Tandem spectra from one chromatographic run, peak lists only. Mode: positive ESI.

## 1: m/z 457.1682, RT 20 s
m/z:
184.0902, 310.1149, 326.1099, 185.0977, 199.1140, 398.0957, 339.0217, 354.1064, 457.1694, 58.0656, 370.1009, 186.1050, 251.0427, 311.1170, 153.0114, 113.1072
Height:
10000, 3308, 1915, 1624, 435, 421, 395, 379, 322, 298, 294, 243, 215, 200, 198, 101

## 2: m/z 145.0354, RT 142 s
m/z:
122.0192, 84.9598, 121.9661, 97.0077, 126.9552, 104.0085, 78.9973, 102.9703, 62.9295, 86.9730, 120.9647, 145.0351
Height:
10000, 2190, 1610, 621, 474, 327, 294, 276, 221, 130, 128, 123

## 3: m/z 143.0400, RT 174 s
m/z:
120.0235, 84.9597, 118.9674, 97.0076, 120.9648, 102.0130, 59.9308, 78.9972, 119.9683, 60.9869, 102.9704, 60.9581, 116.9718, 119.9511, 61.9281, 70.9581, 83.9298, 121.0272
Height:
10000, 3596, 3408, 2423, 1351, 1342, 724, 711, 547, 514, 497, 383, 340, 217, 209, 195, 161, 118

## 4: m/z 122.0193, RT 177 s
m/z:
122.0192, 97.0076, 79.0180, 88.0232, 80.9304, 70.0129, 62.9294, 100.0242, 56.9651, 116.9660, 80.9453, 99.0035, 78.9971, 60.9869, 98.9406, 61.9283, 72.9377, 87.0884
Height:
10000, 2496, 1896, 776, 764, 706, 701, 662, 651, 321, 317, 308, 304, 255, 244, 184, 174, 136

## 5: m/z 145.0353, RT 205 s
m/z:
122.0192, 121.9661, 84.9598, 97.0076, 62.9294, 120.9649, 126.9552, 104.0085, 103.9553, 122.9646, 78.9971, 145.0357, 120.0238, 60.9867
Height:
10000, 3616, 1417, 957, 812, 632, 382, 370, 341, 278, 225, 214, 200, 175

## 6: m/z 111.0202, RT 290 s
m/z:
88.0042, 87.0041, 70.9581, 97.0095, 70.9421, 88.9684, 69.9342, 89.0019, 77.9988, 88.9524, 55.9348, 96.0092, 98.0071, 72.9373, 68.9630, 78.9991, 90.9476, 106.0148
Height:
10000, 9658, 4744, 4109, 3743, 1759, 1758, 1609, 1562, 1111, 751, 667, 592, 525, 307, 219, 192, 144

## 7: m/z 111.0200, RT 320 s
m/z:
87.0041, 88.0043, 97.0095, 70.9581, 70.9421, 77.9989, 89.0019, 88.9682, 88.9524, 69.9343, 96.0092, 72.9375, 98.0072, 90.9478, 55.9349, 78.9991, 106.0146
Height:
10000, 7471, 3022, 2913, 2710, 1798, 1628, 827, 802, 721, 676, 519, 475, 424, 341, 153, 117

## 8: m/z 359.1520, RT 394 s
m/z:
341.1784, 185.0105, 359.1510, 189.0057, 203.0215, 174.9902, 131.0002, 140.9847, 201.0045, 157.0158, 191.0365, 233.0829, 207.0309, 165.0213, 253.2661, 229.7556, 183.0324, 197.0114
Height:
10000, 5508, 4749, 4023, 3604, 2756, 1591, 1306, 1282, 1074, 1058, 1026, 984, 862, 838, 836, 831, 819

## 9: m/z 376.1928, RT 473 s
m/z:
335.1664, 333.1503, 334.1660, 336.1695, 121.0648, 331.1357, 72.9374, 237.0581, 255.0681, 283.1131, 351.1625, 90.9476, 332.1416, 91.0541, 264.3028, 55.9348, 164.9370, 276.0797
Height:
10000, 1951, 1094, 1074, 591, 467, 443, 280, 244, 235, 200, 170, 144, 134, 127, 121, 120, 107

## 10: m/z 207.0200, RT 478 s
m/z:
115.9640, 133.9746, 184.0013, 116.9722, 165.9909, 156.9905, 84.9599, 113.9637, 84.9457, 142.9751, 138.9798
Height:
10000, 2502, 1101, 605, 602, 417, 253, 172, 148, 145, 135

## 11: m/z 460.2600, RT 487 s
m/z:
166.9847, 419.2296, 205.0367, 191.0209, 219.0530, 130.9637, 373.2250, 218.0457, 217.0363, 148.9742, 342.2075, 203.0223, 187.0262, 131.0000, 225.8415, 301.7943, 115.0914, 114.9384
Height:
10000, 8203, 7900, 6919, 4060, 2534, 1345, 1340, 885, 859, 853, 778, 725, 688, 671, 652, 588, 570

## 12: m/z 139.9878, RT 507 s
m/z:
116.9718, 57.9353, 98.9613, 74.0967, 139.9878, 72.9374, 113.9636, 56.9427, 126.9673, 117.9755
Height:
10000, 1748, 883, 424, 388, 245, 140, 116, 101, 101

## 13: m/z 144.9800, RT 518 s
m/z:
121.9661, 62.9294, 103.9555, 144.9821, 120.9647, 80.9399, 122.9636
Height:
10000, 1965, 1074, 447, 286, 124, 105

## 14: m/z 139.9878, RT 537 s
m/z:
116.9718, 57.9352, 98.9612, 139.9878, 72.9373, 74.0966, 113.9635, 56.9427, 117.9756
Height:
10000, 1846, 865, 469, 349, 244, 194, 149, 106

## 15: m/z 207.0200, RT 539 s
m/z:
115.9640, 133.9745, 184.0014, 165.9908, 113.9637, 116.9725, 156.9904, 114.9650, 131.9741, 84.9458, 142.9750, 138.9801, 132.9752
Height:
10000, 2717, 1085, 675, 405, 400, 371, 198, 185, 132, 123, 113, 101

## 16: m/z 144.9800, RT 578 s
m/z:
121.9661, 62.9294, 103.9555, 144.9823, 120.9647
Height:
10000, 1874, 1010, 332, 241

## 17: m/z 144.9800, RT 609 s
m/z:
121.9660, 62.9294, 103.9554, 144.9818
Height:
10000, 2208, 1262, 398

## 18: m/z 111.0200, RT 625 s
m/z:
70.0653, 69.0450, 65.8974, 50.9653
Height:
10000, 1986, 1942, 1728

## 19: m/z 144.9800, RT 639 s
m/z:
121.9661, 62.9294, 103.9555, 144.9822, 131.9618, 122.9698
Height:
10000, 2001, 1227, 489, 149, 140

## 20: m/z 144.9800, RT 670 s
m/z:
121.9661, 62.9294, 103.9555, 144.9822
Height:
10000, 2227, 1294, 396

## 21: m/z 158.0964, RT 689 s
m/z:
158.0963, 90.9767, 117.9597, 77.0629
Height:
10000, 2185, 731, 415

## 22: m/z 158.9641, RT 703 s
m/z:
90.9766, 117.9596, 100.0755
Height:
10000, 939, 264

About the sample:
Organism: Mus musculus
Acquired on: Q Exactive
Preparation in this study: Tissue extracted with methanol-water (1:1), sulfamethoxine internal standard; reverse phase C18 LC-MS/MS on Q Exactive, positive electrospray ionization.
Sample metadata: sex: female; method: C18 reverse phase, positive ESI, Q Exactive; extract: methanol-water (1:1); material: vagina
Data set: ABX 3D Mouse Plates 17-21
